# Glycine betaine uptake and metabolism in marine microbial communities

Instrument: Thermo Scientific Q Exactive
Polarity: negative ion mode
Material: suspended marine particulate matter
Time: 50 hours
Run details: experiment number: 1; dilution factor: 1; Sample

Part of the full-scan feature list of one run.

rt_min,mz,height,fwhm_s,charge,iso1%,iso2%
8.84,163.062,2.2e5,16,-,-,-
8.84,157.051,2.0e5,9,-,-,-
8.84,61.037,1.4e5,7,-,-,-
8.84,156.042,1.1e5,7,-,-,-
8.84,208.061,9.7e4,15,-,-,-
8.85,60.870,4.9e5,21,-,-,-
8.85,61.004,2.2e5,20,-,-,-
8.85,61.027,1.5e5,18,-,-,-
8.85,176.858,1.0e5,24,-,-,-
8.85,89.023,9.6e4,9,-,-,-
8.87,156.997,2.1e5,31,-,-,-
8.87,87.019,8.8e4,13,-,-,-
8.87,232.925,7.6e4,5,-,-,-
8.88,96.921,2.6e5,67,-,-,-
8.88,65.013,2.5e5,19,-,-,-
8.88,178.858,1.7e5,33,-,-,-
8.88,182.861,1.2e5,41,-,-,-
8.88,138.066,9.4e4,14,-,-,-
8.88,154.880,5.8e4,7,-,-,-
8.90,180.859,2.5e5,42,-,-,-
8.90,137.940,1.1e5,11,-,-,-
8.91,134.864,6.3e5,75,-,-,-
8.91,174.860,1.7e5,30,-,-,-
8.91,61.999,1.2e5,15,-,-,-
8.91,96.008,1.1e5,12,-,-,-
8.93,61.005,2.9e5,15,-,-,-
8.93,215.074,1.2e5,9,-,-,-
8.93,201.113,1.1e5,9,-,-,-
8.96,115.039,1.0e5,15,-,-,-
8.98,257.939,1.8e5,17,-,-,-
8.98,196.064,8.6e4,38,-,-,-
8.98,286.880,7.7e4,43,-,-,-
9.02,112.922,2.0e5,14,-,-,-
9.02,156.004,1.4e5,10,-,-,-
9.02,90.009,7.8e4,8,-,-,-
9.04,227.959,1.1e5,8,-,-,-
9.04,87.019,7.3e4,19,-,-,-
9.05,182.856,7.5e4,50,-,-,-
9.07,145.051,6.9e5,5,-,-,-
9.07,150.066,2.3e5,4,-,-,-
9.07,61.005,1.8e5,13,-,-,-
9.07,107.024,1.8e5,26,-,-,-
9.07,148.863,1.7e5,28,-,-,-
9.07,122.035,1.7e5,10,-,-,-
9.07,144.056,1.5e5,18,-,-,-
9.07,125.035,1.2e5,16,-,-,-
9.07,198.078,1.2e5,13,-,-,-
9.07,116.024,9.1e4,6,-,-,-
9.07,111.019,8.8e4,7,-,-,-
9.07,93.008,7.5e4,8,-,-,-
9.07,157.012,6.1e4,15,-,-,-
9.09,60.870,4.0e5,7,-,-,-
9.09,137.940,5.4e4,9,-,-,-
9.10,152.001,1.0e5,42,-,-,-
9.12,246.057,2.7e5,70,-,-,-
9.12,72.992,1.0e5,48,-,-,-
9.12,108.019,9.7e4,10,-,-,-
9.13,311.169,7.1e4,7,-,-,-
9.15,60.967,5.0e5,5,-,-,-
9.15,61.017,1.3e5,7,-,-,-
9.15,256.094,8.4e4,7,-,-,-
9.16,61.017,4.1e5,5,-,-,-
9.16,60.957,1.5e5,19,-,-,-
9.16,61.009,8.8e4,10,-,-,-
9.18,288.877,6.7e4,33,-,-,-
9.18,199.170,5.6e4,27,-,-,-
9.18,123.008,4.0e4,8,-,-,-
9.19,152.995,4.4e5,12,-,-,-
9.21,159.905,6.1e4,11,-,-,-
9.21,270.111,5.6e4,13,-,-,-
9.21,111.926,4.6e4,8,-,-,-
9.23,208.062,4.7e4,14,-,-,-
9.27,131.035,2.9e5,4,-,-,-
9.27,173.082,1.7e5,15,-,-,-
9.27,172.062,9.6e4,7,-,-,-
9.27,162.067,8.0e4,7,-,-,-
9.27,213.089,6.7e4,14,-,-,-
9.27,190.073,4.1e4,11,-,-,-
9.29,129.055,5.5e4,10,-,-,-
9.30,61.027,1.2e5,10,-,-,-
9.32,60.983,5.7e5,8,-,-,-
9.33,217.108,6.5e4,12,-,-,-
9.33,161.046,5.9e4,11,-,-,-
9.33,146.024,4.5e4,6,-,-,-
9.37,116.024,6.3e4,25,-,-,-
9.37,172.028,6.2e4,17,-,-,-
9.37,138.066,5.2e4,9,-,-,-
9.37,182.093,4.9e4,8,-,-,-
9.38,111.055,6.5e4,7,-,-,-
9.38,80.024,5.0e4,10,-,-,-
9.40,126.903,1.6e5,40,-,-,-
9.40,108.919,5.0e4,13,-,-,-
9.41,61.004,1.2e5,8,-,-,-
9.41,114.919,8.4e4,36,-,-,-
9.41,88.039,3.5e4,8,-,-,-
9.43,127.075,9.3e4,12,-,-,-
9.43,128.034,6.0e4,14,-,-,-
9.43,124.121,5.1e4,10,-,-,-
9.45,83.024,7.0e5,10,-,-,-
9.45,356.983,4.1e4,8,-,-,-
